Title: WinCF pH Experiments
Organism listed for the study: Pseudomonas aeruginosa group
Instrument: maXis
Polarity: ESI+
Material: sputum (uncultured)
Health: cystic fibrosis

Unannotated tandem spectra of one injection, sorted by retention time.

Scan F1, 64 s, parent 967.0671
very strong [60-100%]: [922.0082]
strong [25-60%]: [923.0106]
medium [5-25%]: [169.9882 205.0965 513.2802 547.0820 581.2378 839.7540 921.2793 921.6715]

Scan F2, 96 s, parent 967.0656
very strong [60-100%]: [922.0083]
medium [5-25%]: [175.0373 496.1140 607.9332 705.4455 784.6287 790.0167 852.7348 873.6188 923.0070]

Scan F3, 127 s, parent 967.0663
very strong [60-100%]: [922.0085]
strong [25-60%]: [923.0082]
medium [5-25%]: [265.1770 583.1802 617.0298 691.7805 719.5706 727.9559 804.8195 810.6328]

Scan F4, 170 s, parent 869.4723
very strong [60-100%]: [869.4697]
medium [5-25%]: [183.1559 197.1302 228.1755 325.1872 402.2122 406.2287 569.3574 614.2578 640.3747]

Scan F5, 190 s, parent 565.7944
very strong [60-100%]: [129.1026 226.1191]
strong [25-60%]: [110.0723 147.1142 229.1562 244.1324 470.7492 491.2468 557.3064 565.7949]

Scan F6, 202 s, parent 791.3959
very strong [60-100%]: [435.1895]
strong [25-60%]: [286.1805 303.1132 437.1912]
medium [5-25%]: [233.0960 287.1330 399.1729 436.1925 507.2252 791.3968]

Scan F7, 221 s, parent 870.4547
very strong [60-100%]: [628.3289 870.4536]
strong [25-60%]: [398.1680 497.2349 622.2791 629.3357 739.3588]
medium [5-25%]: [640.2861 721.3413 740.3629]

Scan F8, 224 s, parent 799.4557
very strong [60-100%]: [300.1565 399.2237 613.3552]
strong [25-60%]: [187.1075 288.1556 400.2242 500.2714 512.3082 513.3101 614.3595]

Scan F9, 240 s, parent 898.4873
very strong [60-100%]: [898.4867]
strong [25-60%]: [438.2375 654.3142 754.4324 755.4403 767.3882]
medium [5-25%]: [229.1559 231.1758 525.2654 768.3959]

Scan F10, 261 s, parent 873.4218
very strong [60-100%]: [572.2212 643.2587]
strong [25-60%]: [86.0952 256.1666 388.1028 501.1824 644.2581]
medium [5-25%]: [203.0999 231.1716 360.1017]

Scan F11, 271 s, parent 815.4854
very strong [60-100%]: [228.1338 341.2177 553.2949]
strong [25-60%]: [344.1812 424.2571 457.2627 554.2969 571.3118 572.3154 588.3619]

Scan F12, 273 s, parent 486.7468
very strong [60-100%]: [112.0183 116.0706 120.0839 129.1020 157.1218 256.1873 301.1436]
strong [25-60%]: [86.1003 169.1389 199.1391]
